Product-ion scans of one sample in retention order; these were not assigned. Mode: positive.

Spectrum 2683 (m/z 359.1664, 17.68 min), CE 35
-----
add_peak(114.9413, 0.10)
add_peak(208.8524, 0.10)
add_peak(258.0776, 0.17)
add_peak(258.8886, 0.38)
add_peak(294.2193, 0.22)
add_peak(294.9609, 0.93)
add_peak(295.9731, 0.18)
add_peak(313.0211, 0.10)
add_peak(314.9375, 0.08)
add_peak(340.9232, 1.00)
-----

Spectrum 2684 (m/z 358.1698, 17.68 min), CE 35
-----
add_peak(115.0416, 0.05)
add_peak(150.0980, 0.05)
add_peak(178.8168, 0.03)
add_peak(208.8460, 0.12)
add_peak(257.9237, 0.07)
add_peak(258.9155, 0.36)
add_peak(292.9914, 0.06)
add_peak(294.3495, 0.18)
add_peak(295.0903, 1.00)
add_peak(340.6535, 0.84)
-----

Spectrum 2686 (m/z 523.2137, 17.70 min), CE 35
-----
add_peak(164.9783, 0.20)
add_peak(183.0741, 1.00)
add_peak(315.1791, 0.03)
add_peak(393.1160, 0.05)
-----

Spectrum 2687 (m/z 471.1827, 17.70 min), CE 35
-----
add_peak(263.0356, 0.94)
add_peak(295.1822, 0.26)
add_peak(304.9795, 0.15)
add_peak(338.9825, 0.50)
add_peak(341.0410, 0.84)
add_peak(399.3080, 0.24)
add_peak(425.1950, 1.00)
add_peak(438.7457, 0.16)
add_peak(452.3419, 0.28)
add_peak(453.1531, 0.77)
-----

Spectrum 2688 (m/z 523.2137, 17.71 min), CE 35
-----
add_peak(165.0410, 0.15)
add_peak(183.0113, 1.00)
add_peak(184.0304, 0.19)
add_peak(395.1140, 0.37)
-----

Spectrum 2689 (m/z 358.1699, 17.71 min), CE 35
-----
add_peak(114.9367, 0.12)
add_peak(162.7964, 0.03)
add_peak(209.0110, 0.10)
add_peak(240.8980, 0.03)
add_peak(258.1420, 0.08)
add_peak(258.8062, 0.28)
add_peak(294.2109, 0.18)
add_peak(295.0434, 1.00)
add_peak(340.0325, 0.25)
add_peak(340.8390, 0.70)
-----

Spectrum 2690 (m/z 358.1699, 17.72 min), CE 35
-----
add_peak(115.0134, 0.07)
add_peak(208.8260, 0.15)
add_peak(257.9879, 0.10)
add_peak(258.8117, 0.42)
add_peak(295.0309, 1.00)
add_peak(296.0871, 0.17)
add_peak(313.0960, 0.09)
add_peak(339.7451, 0.10)
add_peak(340.3517, 0.40)
add_peak(340.9974, 0.52)
-----

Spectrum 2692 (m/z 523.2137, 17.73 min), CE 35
-----
add_peak(164.9960, 0.19)
add_peak(183.0196, 1.00)
add_peak(315.2003, 0.03)
add_peak(393.2020, 0.04)
-----

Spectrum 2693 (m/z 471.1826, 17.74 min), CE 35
-----
add_peak(263.0910, 0.74)
add_peak(295.1498, 0.27)
add_peak(319.0892, 0.15)
add_peak(339.0077, 0.64)
add_peak(341.0812, 0.28)
add_peak(352.4039, 0.30)
add_peak(380.9880, 0.15)
add_peak(425.2531, 1.00)
add_peak(435.2229, 0.17)
add_peak(453.1632, 0.50)
-----

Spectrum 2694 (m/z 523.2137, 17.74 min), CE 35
-----
add_peak(165.0828, 0.14)
add_peak(183.0123, 1.00)
add_peak(184.0672, 0.15)
add_peak(395.0635, 0.33)
-----

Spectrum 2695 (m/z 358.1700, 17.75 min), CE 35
-----
add_peak(115.0010, 0.08)
add_peak(178.8923, 0.04)
add_peak(208.8862, 0.13)
add_peak(240.9023, 0.03)
add_peak(258.1541, 0.09)
add_peak(258.9783, 0.29)
add_peak(294.2776, 0.06)
add_peak(295.0061, 1.00)
add_peak(339.9734, 0.19)
add_peak(340.7137, 0.61)
-----

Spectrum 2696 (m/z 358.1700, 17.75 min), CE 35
-----
add_peak(114.8882, 0.09)
add_peak(178.7860, 0.05)
add_peak(208.8685, 0.15)
add_peak(258.7835, 0.39)
add_peak(259.8255, 0.04)
add_peak(294.2767, 0.21)
add_peak(294.9483, 1.00)
add_peak(296.0294, 0.12)
add_peak(312.9632, 0.08)
add_peak(340.6661, 0.91)
-----

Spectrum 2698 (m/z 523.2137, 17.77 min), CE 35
-----
add_peak(165.1253, 0.18)
add_peak(182.9794, 1.00)
add_peak(315.1447, 0.03)
-----

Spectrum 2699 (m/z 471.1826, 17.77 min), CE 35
-----
add_peak(263.0043, 0.69)
add_peak(277.0439, 0.19)
add_peak(295.1516, 0.29)
add_peak(339.0224, 1.00)
add_peak(340.6605, 0.36)
add_peak(341.3254, 0.41)
add_peak(366.7690, 0.20)
add_peak(380.4090, 0.16)
add_peak(425.3283, 0.64)
add_peak(453.1996, 0.49)
-----

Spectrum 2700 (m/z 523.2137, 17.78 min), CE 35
-----
add_peak(165.0774, 0.15)
add_peak(183.0762, 1.00)
add_peak(184.0652, 0.14)
add_peak(395.2454, 0.25)
-----

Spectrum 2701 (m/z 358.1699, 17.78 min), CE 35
-----
add_peak(115.0021, 0.11)
add_peak(132.9294, 0.04)
add_peak(150.1012, 0.04)
add_peak(162.9347, 0.05)
add_peak(179.1119, 0.03)
add_peak(208.9314, 0.17)
add_peak(295.0963, 1.00)
add_peak(296.2608, 0.04)
add_peak(312.3444, 0.04)
add_peak(314.0916, 0.04)
-----

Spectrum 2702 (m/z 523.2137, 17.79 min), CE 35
-----
add_peak(165.0911, 0.14)
add_peak(166.0927, 0.08)
add_peak(182.0459, 0.06)
add_peak(183.0351, 1.00)
add_peak(184.0838, 0.44)
add_peak(316.2191, 0.05)
add_peak(346.0451, 0.05)
add_peak(392.2302, 0.05)
add_peak(394.0279, 0.21)
add_peak(395.1770, 0.06)
-----

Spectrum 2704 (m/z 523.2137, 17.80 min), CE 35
-----
add_peak(165.0937, 0.14)
add_peak(183.0787, 1.00)
-----

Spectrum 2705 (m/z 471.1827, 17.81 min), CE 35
-----
add_peak(263.0097, 0.75)
add_peak(294.8112, 0.66)
add_peak(323.0911, 0.22)
add_peak(338.9942, 0.82)
add_peak(341.0750, 0.38)
add_peak(381.3100, 0.17)
add_peak(424.0594, 0.43)
add_peak(425.0352, 1.00)
add_peak(426.4576, 0.16)
add_peak(453.1521, 0.80)
-----

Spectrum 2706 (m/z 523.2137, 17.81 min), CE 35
-----
add_peak(164.9829, 0.14)
add_peak(182.1062, 0.03)
add_peak(183.0605, 1.00)
add_peak(184.0230, 0.18)
add_peak(395.1727, 0.22)
-----

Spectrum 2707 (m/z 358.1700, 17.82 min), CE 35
-----
add_peak(115.0334, 0.07)
add_peak(208.8430, 0.07)
add_peak(241.0875, 0.04)
add_peak(257.8210, 0.05)
add_peak(258.7818, 0.29)
add_peak(294.9500, 1.00)
add_peak(340.6860, 0.63)
-----

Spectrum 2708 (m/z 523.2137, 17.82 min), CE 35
-----
add_peak(165.0588, 0.16)
add_peak(166.0746, 0.05)
add_peak(182.9937, 1.00)
add_peak(184.1118, 0.41)
add_peak(315.2109, 0.04)
add_peak(345.9404, 0.05)
add_peak(354.1815, 0.04)
add_peak(364.1121, 0.05)
add_peak(391.9995, 0.07)
add_peak(394.1120, 0.17)
-----

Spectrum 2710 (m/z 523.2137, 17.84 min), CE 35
-----
add_peak(165.0478, 0.16)
add_peak(183.0378, 1.00)
add_peak(315.1345, 0.04)
-----

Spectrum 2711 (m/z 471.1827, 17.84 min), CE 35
-----
add_peak(258.7109, 0.23)
add_peak(263.1489, 0.37)
add_peak(294.6954, 0.31)
add_peak(335.2123, 0.13)
add_peak(338.9348, 1.00)
add_peak(340.1583, 0.15)
add_peak(341.1353, 0.37)
add_peak(367.1414, 0.22)
add_peak(425.1268, 0.35)
add_peak(453.0537, 0.34)
-----

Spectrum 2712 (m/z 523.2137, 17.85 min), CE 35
-----
add_peak(165.0662, 0.16)
add_peak(183.0424, 1.00)
add_peak(184.0530, 0.14)
add_peak(395.1929, 0.27)
-----

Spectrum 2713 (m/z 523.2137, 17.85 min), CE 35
-----
add_peak(165.0012, 0.14)
add_peak(166.0875, 0.05)
add_peak(183.0988, 1.00)
add_peak(184.0310, 0.32)
add_peak(316.1326, 0.04)
add_peak(364.0408, 0.03)
add_peak(392.0051, 0.03)
add_peak(393.9357, 0.25)
-----

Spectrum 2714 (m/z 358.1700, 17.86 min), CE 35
-----
add_peak(114.9768, 0.07)
add_peak(209.0053, 0.09)
add_peak(258.0556, 0.12)
add_peak(258.9011, 0.34)
add_peak(295.0270, 1.00)
add_peak(340.7007, 0.87)
-----

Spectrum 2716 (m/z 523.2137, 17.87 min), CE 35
-----
add_peak(165.0417, 0.17)
add_peak(183.0200, 1.00)
add_peak(315.0914, 0.03)
-----

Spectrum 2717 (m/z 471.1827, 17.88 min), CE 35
-----
add_peak(258.8848, 0.27)
add_peak(262.7732, 0.31)
add_peak(295.0934, 0.23)
add_peak(315.2892, 0.15)
add_peak(322.8188, 0.28)
add_peak(339.2862, 0.24)
add_peak(341.1545, 0.37)
add_peak(383.2287, 0.16)
add_peak(425.3328, 1.00)
add_peak(453.1234, 0.76)
-----

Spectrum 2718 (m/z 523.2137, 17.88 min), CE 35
-----
add_peak(165.0791, 0.16)
add_peak(166.0593, 0.03)
add_peak(182.0254, 0.04)
add_peak(183.0067, 1.00)
add_peak(184.1148, 0.20)
add_peak(395.2540, 0.22)
-----

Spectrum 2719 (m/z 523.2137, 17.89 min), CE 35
-----
add_peak(165.0898, 0.19)
add_peak(166.0306, 0.06)
add_peak(182.1538, 0.09)
add_peak(183.0362, 1.00)
add_peak(184.1217, 0.41)
add_peak(364.1869, 0.03)
add_peak(391.4597, 0.03)
add_peak(394.0875, 0.12)
add_peak(395.1287, 0.03)
-----

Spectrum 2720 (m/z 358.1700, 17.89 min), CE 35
-----
add_peak(115.0115, 0.08)
add_peak(208.9449, 0.14)
add_peak(226.0368, 0.04)
add_peak(257.8832, 0.06)
add_peak(258.9183, 0.36)
add_peak(294.8625, 1.00)
add_peak(340.3744, 0.73)
add_peak(341.1234, 0.14)
-----

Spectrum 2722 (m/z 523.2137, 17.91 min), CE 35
-----
add_peak(164.9986, 0.16)
add_peak(183.0847, 1.00)
add_peak(315.1983, 0.04)
-----

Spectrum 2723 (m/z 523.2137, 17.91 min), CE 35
-----
add_peak(165.0459, 0.17)
add_peak(166.1053, 0.03)
add_peak(183.0353, 1.00)
add_peak(184.0599, 0.32)
add_peak(364.0699, 0.03)
add_peak(392.0184, 0.03)
add_peak(394.2100, 0.09)
-----

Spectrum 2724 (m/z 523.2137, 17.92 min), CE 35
-----
add_peak(164.9891, 0.16)
add_peak(166.0312, 0.04)
add_peak(182.9999, 1.00)
add_peak(184.0589, 0.22)
add_peak(395.1577, 0.27)
-----

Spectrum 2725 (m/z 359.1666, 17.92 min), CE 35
-----
add_peak(114.9493, 0.10)
add_peak(178.8336, 0.05)
add_peak(208.8571, 0.20)
add_peak(227.0397, 0.05)
add_peak(258.0910, 0.11)
add_peak(258.8029, 0.39)
add_peak(259.8587, 0.06)
add_peak(295.0515, 1.00)
add_peak(295.9414, 0.20)
add_peak(341.7020, 0.19)
-----

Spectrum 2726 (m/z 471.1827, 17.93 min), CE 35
-----
add_peak(258.8483, 0.27)
add_peak(262.9100, 0.68)
add_peak(295.0785, 0.22)
add_peak(339.0002, 0.61)
add_peak(340.9963, 0.85)
add_peak(377.0022, 0.21)
add_peak(379.3062, 0.23)
add_peak(425.2809, 1.00)
add_peak(451.9507, 0.22)
add_peak(453.0800, 0.64)
-----

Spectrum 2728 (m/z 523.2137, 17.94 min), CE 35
-----
add_peak(165.0691, 0.17)
add_peak(183.0045, 1.00)
add_peak(315.1199, 0.04)
-----

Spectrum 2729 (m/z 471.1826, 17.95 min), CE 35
-----
add_peak(183.0741, 0.20)
add_peak(261.9956, 0.19)
add_peak(263.1248, 1.00)
add_peak(276.9510, 0.17)
add_peak(339.0682, 0.73)
add_peak(341.1493, 0.37)
add_peak(379.3232, 0.28)
add_peak(425.2391, 0.33)
add_peak(435.2497, 0.19)
add_peak(452.7966, 0.25)
-----

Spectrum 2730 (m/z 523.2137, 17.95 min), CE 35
-----
add_peak(165.0092, 0.14)
add_peak(182.9933, 1.00)
add_peak(184.0504, 0.20)
add_peak(395.1140, 0.25)
-----

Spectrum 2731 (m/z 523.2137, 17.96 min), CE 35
-----
add_peak(164.9996, 0.19)
add_peak(181.9613, 0.04)
add_peak(183.0034, 1.00)
add_peak(184.1133, 0.30)
add_peak(353.2981, 0.04)
add_peak(394.0673, 0.13)
-----

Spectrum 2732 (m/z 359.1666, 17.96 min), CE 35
-----
add_peak(115.0029, 0.09)
add_peak(208.8120, 0.15)
add_peak(258.1226, 0.11)
add_peak(258.8206, 0.40)
add_peak(294.3119, 0.24)
add_peak(295.0022, 1.00)
add_peak(296.0378, 0.14)
add_peak(340.0539, 0.21)
add_peak(340.7766, 0.69)
add_peak(341.9131, 0.09)
-----

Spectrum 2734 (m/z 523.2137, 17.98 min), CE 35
-----
add_peak(165.1019, 0.17)
add_peak(183.0377, 1.00)
-----

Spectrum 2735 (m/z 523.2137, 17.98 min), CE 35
-----
add_peak(165.0433, 0.17)
add_peak(166.1788, 0.04)
add_peak(182.9804, 1.00)
add_peak(184.0243, 0.31)
add_peak(315.1246, 0.04)
add_peak(316.1939, 0.03)
add_peak(346.0068, 0.04)
add_peak(394.2136, 0.09)
-----

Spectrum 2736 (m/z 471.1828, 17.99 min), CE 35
-----
add_peak(262.9509, 0.98)
add_peak(267.0821, 0.16)
add_peak(292.7780, 0.37)
add_peak(294.9404, 0.22)
add_peak(319.3075, 0.25)
add_peak(323.2219, 0.43)
add_peak(338.9506, 0.90)
add_peak(340.8378, 0.53)
add_peak(425.1595, 1.00)
add_peak(453.1860, 0.32)
-----

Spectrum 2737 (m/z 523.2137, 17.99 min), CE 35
-----
add_peak(164.9920, 0.17)
add_peak(166.0735, 0.05)
add_peak(183.0031, 1.00)
add_peak(184.0236, 0.25)
add_peak(395.1962, 0.25)
-----

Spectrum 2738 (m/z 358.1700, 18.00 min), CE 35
-----
add_peak(115.0137, 0.09)
add_peak(178.8380, 0.03)
add_peak(208.9349, 0.10)
add_peak(257.9631, 0.05)
add_peak(258.8493, 0.38)
add_peak(294.0773, 0.08)
add_peak(294.9570, 1.00)
add_peak(340.2658, 0.44)
add_peak(340.9412, 0.25)
-----

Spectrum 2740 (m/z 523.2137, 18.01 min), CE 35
-----
add_peak(165.0957, 0.16)
add_peak(183.0382, 1.00)
add_peak(315.1404, 0.03)
-----

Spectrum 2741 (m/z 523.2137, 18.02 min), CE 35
-----
add_peak(165.0023, 0.20)
add_peak(166.1712, 0.04)
add_peak(182.0062, 0.04)
add_peak(183.0506, 1.00)
add_peak(184.0923, 0.20)
add_peak(394.2136, 0.10)
-----

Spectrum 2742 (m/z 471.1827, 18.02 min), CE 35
-----
add_peak(208.9338, 0.14)
add_peak(263.0030, 0.66)
add_peak(267.1917, 0.17)
add_peak(295.2708, 0.21)
add_peak(300.9342, 0.14)
add_peak(323.0335, 0.40)
add_peak(338.7851, 0.86)
add_peak(341.1240, 0.38)
add_peak(425.1519, 1.00)
add_peak(453.4113, 0.32)
-----

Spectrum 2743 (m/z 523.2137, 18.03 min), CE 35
-----
add_peak(165.0018, 0.17)
add_peak(182.9945, 1.00)
add_peak(184.1206, 0.18)
add_peak(395.1391, 0.23)
add_peak(506.9138, 0.03)
-----

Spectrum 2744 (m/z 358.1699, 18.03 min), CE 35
-----
add_peak(114.9763, 0.11)
add_peak(225.9876, 0.03)
add_peak(241.0811, 0.04)
add_peak(257.9041, 0.07)
add_peak(258.8476, 0.43)
add_peak(295.1433, 1.00)
-----

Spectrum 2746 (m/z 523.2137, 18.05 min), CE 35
-----
add_peak(165.0762, 0.14)
add_peak(183.0982, 1.00)
-----

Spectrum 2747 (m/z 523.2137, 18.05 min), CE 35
-----
add_peak(164.9871, 0.16)
add_peak(166.1231, 0.08)
add_peak(182.0357, 0.03)
add_peak(183.0425, 1.00)
add_peak(184.0924, 0.27)
add_peak(315.3051, 0.03)
add_peak(392.1037, 0.04)
add_peak(394.0227, 0.15)
-----

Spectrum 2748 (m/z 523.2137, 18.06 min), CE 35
-----
add_peak(165.0551, 0.18)
add_peak(166.0060, 0.03)
add_peak(183.0411, 1.00)
add_peak(184.1268, 0.21)
add_peak(395.2325, 0.22)
-----

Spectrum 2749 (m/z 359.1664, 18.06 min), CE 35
-----
add_peak(115.0618, 0.07)
add_peak(208.7747, 0.12)
add_peak(257.9450, 0.05)
add_peak(258.8464, 0.47)
add_peak(294.3604, 0.23)
add_peak(295.0175, 1.00)
add_peak(295.9483, 0.16)
add_peak(339.4129, 0.06)
add_peak(340.7863, 0.64)
add_peak(341.7402, 0.08)
-----

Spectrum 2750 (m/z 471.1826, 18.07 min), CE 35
-----
add_peak(263.1277, 0.26)
add_peak(295.2633, 0.25)
add_peak(323.0939, 0.22)
add_peak(338.8761, 0.47)
add_peak(340.2874, 0.21)
add_peak(341.0662, 0.22)
add_peak(409.2325, 0.17)
add_peak(425.1863, 1.00)
add_peak(452.1795, 0.10)
add_peak(453.2435, 0.44)
-----

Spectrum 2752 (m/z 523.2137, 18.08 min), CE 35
-----
add_peak(165.0327, 0.17)
add_peak(183.0947, 1.00)
-----

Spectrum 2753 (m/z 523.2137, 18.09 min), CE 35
-----
add_peak(164.9864, 0.15)
add_peak(166.0056, 0.04)
add_peak(182.9786, 1.00)
add_peak(184.0788, 0.31)
add_peak(316.2550, 0.03)
add_peak(394.0361, 0.05)
-----

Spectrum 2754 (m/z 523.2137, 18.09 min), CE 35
-----
add_peak(165.0744, 0.16)
add_peak(166.0468, 0.03)
add_peak(183.0004, 1.00)
add_peak(184.0986, 0.24)
add_peak(395.1056, 0.25)
-----

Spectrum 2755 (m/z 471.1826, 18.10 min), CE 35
-----
add_peak(262.8113, 0.37)
add_peak(266.8992, 0.06)
add_peak(294.8385, 0.08)
add_peak(321.1524, 0.07)
add_peak(323.1920, 0.17)
add_peak(338.9876, 0.57)
add_peak(341.0851, 0.18)
add_peak(393.2942, 0.07)
add_peak(425.1819, 1.00)
add_peak(453.1458, 0.18)
-----

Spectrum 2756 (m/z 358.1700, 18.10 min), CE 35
-----
add_peak(114.8803, 0.07)
add_peak(208.8880, 0.12)
add_peak(258.1022, 0.07)
add_peak(258.9333, 0.23)
add_peak(294.9155, 1.00)
add_peak(339.7761, 0.11)
add_peak(340.6520, 0.46)
-----

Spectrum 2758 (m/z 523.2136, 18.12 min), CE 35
-----
add_peak(165.0116, 0.16)
add_peak(183.0202, 1.00)
add_peak(315.0084, 0.04)
-----

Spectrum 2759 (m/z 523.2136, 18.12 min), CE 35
-----
add_peak(165.0023, 0.19)
add_peak(166.1005, 0.05)
add_peak(182.1807, 0.04)
add_peak(183.0129, 1.00)
add_peak(184.1476, 0.38)
add_peak(315.0380, 0.05)
add_peak(364.1257, 0.03)
add_peak(392.0170, 0.04)
add_peak(394.0142, 0.13)
-----

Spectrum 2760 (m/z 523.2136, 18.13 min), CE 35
-----
add_peak(165.0107, 0.17)
add_peak(183.0569, 1.00)
add_peak(184.0500, 0.19)
add_peak(395.1304, 0.24)
-----

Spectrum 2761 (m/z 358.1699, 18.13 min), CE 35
-----
add_peak(114.9982, 0.09)
add_peak(178.7952, 0.04)
add_peak(208.9988, 0.09)
add_peak(257.7628, 0.06)
add_peak(258.7548, 0.32)
add_peak(294.8883, 1.00)
add_peak(339.2640, 0.04)
add_peak(340.0564, 0.18)
add_peak(340.7259, 0.62)
-----

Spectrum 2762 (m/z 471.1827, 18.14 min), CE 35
-----
add_peak(259.0272, 0.18)
add_peak(262.8922, 0.95)
add_peak(295.3165, 0.16)
add_peak(338.8683, 1.00)
add_peak(341.0039, 0.64)
add_peak(352.8455, 0.15)
add_peak(424.2378, 0.16)
add_peak(425.1028, 0.75)
add_peak(452.1703, 0.19)
add_peak(453.2243, 0.30)
-----

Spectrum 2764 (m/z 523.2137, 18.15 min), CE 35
-----
add_peak(165.0009, 0.16)
add_peak(183.0588, 1.00)
add_peak(315.0327, 0.04)
-----

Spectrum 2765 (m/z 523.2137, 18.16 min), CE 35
-----
add_peak(165.0899, 0.18)
add_peak(166.1084, 0.09)
add_peak(183.0244, 1.00)
add_peak(184.0170, 0.43)
add_peak(392.0051, 0.04)
add_peak(394.2607, 0.07)
-----

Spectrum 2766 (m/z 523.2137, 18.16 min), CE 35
-----
add_peak(165.0673, 0.15)
add_peak(183.0093, 1.00)
add_peak(184.0326, 0.15)
add_peak(395.0946, 0.23)
-----

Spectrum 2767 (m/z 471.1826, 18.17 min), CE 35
-----
add_peak(263.0612, 0.47)
add_peak(289.1041, 0.15)
add_peak(294.9767, 0.45)
add_peak(323.0098, 0.14)
add_peak(339.0955, 0.64)
add_peak(340.3663, 0.11)
add_peak(341.0761, 0.34)
add_peak(359.4237, 0.09)
add_peak(425.1848, 1.00)
add_peak(453.3321, 0.28)
-----

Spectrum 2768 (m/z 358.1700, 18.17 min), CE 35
-----
add_peak(115.0526, 0.15)
add_peak(150.0942, 0.05)
add_peak(162.9344, 0.05)
add_peak(179.0650, 0.04)
add_peak(208.8721, 0.15)
add_peak(240.8534, 0.03)
add_peak(257.8598, 0.08)
add_peak(258.8942, 0.59)
add_peak(295.1217, 1.00)
-----

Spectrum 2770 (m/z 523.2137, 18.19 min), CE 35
-----
add_peak(165.0415, 0.15)
add_peak(183.0440, 1.00)
-----

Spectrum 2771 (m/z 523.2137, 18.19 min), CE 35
-----
add_peak(165.0574, 0.16)
add_peak(166.0798, 0.07)
add_peak(183.0011, 1.00)
add_peak(184.0727, 0.30)
add_peak(394.1313, 0.07)
-----

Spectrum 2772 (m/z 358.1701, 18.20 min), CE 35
-----
add_peak(114.9606, 0.08)
add_peak(208.8802, 0.12)
add_peak(258.1489, 0.08)
add_peak(258.9040, 0.28)
add_peak(294.8712, 1.00)
add_peak(339.2930, 0.08)
add_peak(340.3601, 0.38)
add_peak(341.0599, 0.25)
-----

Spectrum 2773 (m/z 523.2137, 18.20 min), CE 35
-----
add_peak(165.0248, 0.18)
add_peak(183.0149, 1.00)
add_peak(184.0193, 0.19)
add_peak(395.0916, 0.30)
-----

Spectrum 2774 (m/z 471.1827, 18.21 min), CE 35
-----
add_peak(263.0770, 0.57)
add_peak(267.1828, 0.31)
add_peak(277.2217, 0.16)
add_peak(295.2535, 0.32)
add_peak(323.2447, 0.18)
add_peak(339.0287, 0.45)
add_peak(341.0072, 0.34)
add_peak(425.1723, 1.00)
add_peak(453.0678, 0.34)
add_peak(462.2008, 0.20)
-----

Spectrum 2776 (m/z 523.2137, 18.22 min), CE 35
-----
add_peak(164.9741, 0.16)
add_peak(183.0872, 1.00)
add_peak(315.1909, 0.03)
-----

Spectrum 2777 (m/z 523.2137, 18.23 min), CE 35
-----
add_peak(164.9234, 0.17)
add_peak(166.0260, 0.07)
add_peak(183.0440, 1.00)
add_peak(184.0954, 0.30)
add_peak(391.8835, 0.04)
add_peak(393.9481, 0.08)
-----

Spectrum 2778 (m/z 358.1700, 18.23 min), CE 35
-----
add_peak(114.9637, 0.11)
add_peak(162.9330, 0.04)
add_peak(178.8907, 0.03)
add_peak(208.8967, 0.06)
add_peak(258.1335, 0.04)
add_peak(258.8823, 0.40)
add_peak(293.7379, 0.05)
add_peak(295.0338, 1.00)
add_peak(341.1176, 0.22)
-----

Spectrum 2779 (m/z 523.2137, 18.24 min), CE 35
-----
add_peak(165.0644, 0.17)
add_peak(166.1106, 0.04)
add_peak(182.9943, 1.00)
add_peak(184.1229, 0.19)
add_peak(395.2006, 0.33)
-----

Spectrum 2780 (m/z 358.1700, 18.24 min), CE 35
-----
add_peak(114.9922, 0.09)
add_peak(208.8468, 0.14)
add_peak(257.7627, 0.04)
add_peak(258.7613, 0.36)
add_peak(277.1354, 0.04)
add_peak(294.8720, 1.00)
add_peak(296.0852, 0.13)
add_peak(339.2740, 0.03)
add_peak(340.0719, 0.10)
add_peak(340.8102, 0.62)
-----

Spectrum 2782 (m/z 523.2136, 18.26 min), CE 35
-----
add_peak(165.0539, 0.15)
add_peak(183.0344, 1.00)
-----

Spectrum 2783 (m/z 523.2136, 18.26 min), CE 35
-----
add_peak(165.0751, 0.21)
add_peak(166.1218, 0.05)
add_peak(182.1675, 0.06)
add_peak(183.0800, 1.00)
add_peak(184.1370, 0.23)
add_peak(352.7498, 0.03)
add_peak(394.1302, 0.10)
-----

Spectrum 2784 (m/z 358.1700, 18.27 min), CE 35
-----
add_peak(114.9545, 0.06)
add_peak(208.8298, 0.10)
add_peak(225.9295, 0.04)
add_peak(293.8402, 0.07)
add_peak(295.0003, 1.00)
add_peak(339.3373, 0.05)
add_peak(339.9886, 0.05)
add_peak(340.7224, 0.60)
-----

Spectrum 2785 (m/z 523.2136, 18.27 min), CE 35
-----
add_peak(165.0660, 0.15)
add_peak(166.0863, 0.04)
add_peak(183.0447, 1.00)
add_peak(184.0874, 0.21)
add_peak(395.1022, 0.28)
-----

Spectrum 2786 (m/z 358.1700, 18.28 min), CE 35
-----
add_peak(114.8806, 0.08)
add_peak(179.0515, 0.03)
add_peak(208.8020, 0.15)
add_peak(258.7764, 0.47)
add_peak(259.8933, 0.03)
add_peak(295.0285, 1.00)
add_peak(296.0291, 0.15)
add_peak(339.8719, 0.10)
add_peak(340.7739, 0.68)
add_peak(341.7152, 0.10)
-----

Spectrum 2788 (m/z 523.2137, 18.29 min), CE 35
-----
add_peak(165.0298, 0.15)
add_peak(183.0273, 1.00)
-----

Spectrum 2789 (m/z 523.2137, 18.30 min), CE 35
-----
add_peak(164.9699, 0.17)
add_peak(166.0493, 0.07)
add_peak(183.0225, 1.00)
add_peak(184.1063, 0.27)
add_peak(394.0037, 0.10)
-----

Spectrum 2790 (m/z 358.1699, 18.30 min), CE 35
-----
add_peak(114.9930, 0.10)
add_peak(179.1290, 0.04)
add_peak(208.9016, 0.15)
add_peak(258.3012, 0.15)
add_peak(258.9717, 0.24)
add_peak(294.1370, 0.13)
add_peak(294.9471, 1.00)
add_peak(339.3387, 0.05)
add_peak(340.7215, 0.84)
-----

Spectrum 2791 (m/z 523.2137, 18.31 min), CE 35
-----
add_peak(164.9926, 0.15)
add_peak(165.9915, 0.04)
add_peak(183.0200, 1.00)
add_peak(184.1184, 0.23)
add_peak(395.1701, 0.23)
-----

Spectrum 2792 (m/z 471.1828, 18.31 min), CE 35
-----
add_peak(247.1396, 0.09)
add_peak(262.8183, 0.27)
add_peak(277.1065, 0.14)
add_peak(323.0345, 0.18)
add_peak(338.7857, 0.21)
add_peak(340.9418, 0.19)
add_peak(379.2636, 0.20)
add_peak(406.0528, 0.23)
add_peak(425.2574, 1.00)
add_peak(453.1576, 0.28)
-----

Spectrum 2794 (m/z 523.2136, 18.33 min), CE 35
-----
add_peak(165.0962, 0.16)
add_peak(182.9903, 1.00)
-----

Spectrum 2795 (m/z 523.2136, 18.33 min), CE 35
-----
add_peak(165.1182, 0.11)
add_peak(182.1850, 0.05)
add_peak(183.0475, 1.00)
add_peak(184.1320, 0.16)
add_peak(393.9523, 0.04)
-----

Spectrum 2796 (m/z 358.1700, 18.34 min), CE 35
-----
add_peak(115.0110, 0.09)
add_peak(150.0106, 0.03)
add_peak(178.9465, 0.04)
add_peak(208.9637, 0.16)
add_peak(259.0757, 0.21)
add_peak(276.8459, 0.03)
add_peak(294.3391, 0.16)
add_peak(294.9819, 1.00)
add_peak(339.3031, 0.06)
add_peak(340.7316, 0.74)
-----

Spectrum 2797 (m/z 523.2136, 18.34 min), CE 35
-----
add_peak(164.9908, 0.16)
add_peak(183.0034, 1.00)
add_peak(184.1030, 0.17)
add_peak(395.0870, 0.24)
-----

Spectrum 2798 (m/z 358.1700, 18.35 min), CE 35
-----
add_peak(114.9962, 0.06)
add_peak(208.8997, 0.13)
add_peak(258.1567, 0.07)
add_peak(258.7976, 0.32)
add_peak(259.9174, 0.04)
add_peak(294.8625, 1.00)
add_peak(296.1428, 0.09)
add_peak(340.1560, 0.14)
add_peak(340.7845, 0.57)
add_peak(341.8078, 0.05)
-----

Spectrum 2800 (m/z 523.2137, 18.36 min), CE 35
-----
add_peak(165.0258, 0.18)
add_peak(183.0495, 1.00)
add_peak(315.1972, 0.03)
-----

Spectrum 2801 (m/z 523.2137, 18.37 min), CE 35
-----
add_peak(165.0063, 0.10)
add_peak(182.9867, 1.00)
add_peak(184.0526, 0.30)
add_peak(314.9995, 0.03)
add_peak(353.2939, 0.04)
add_peak(393.8940, 0.09)
-----

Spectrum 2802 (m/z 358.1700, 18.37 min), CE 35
-----
add_peak(114.9927, 0.08)
add_peak(208.8453, 0.12)
add_peak(259.1761, 0.12)
add_peak(294.9649, 1.00)
add_peak(339.9243, 0.18)
add_peak(340.7031, 0.62)
-----

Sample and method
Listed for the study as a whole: Petroselinum crispum, blank sample
MS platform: LTQ-FT (Thermo Fisher Scientific)
This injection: organism: Petroselinum crispum; cultivar: Paramount; treatment: cultivation shelf grown, 15N labeled; tissue: root
Project: LC-MS analysis of parsley
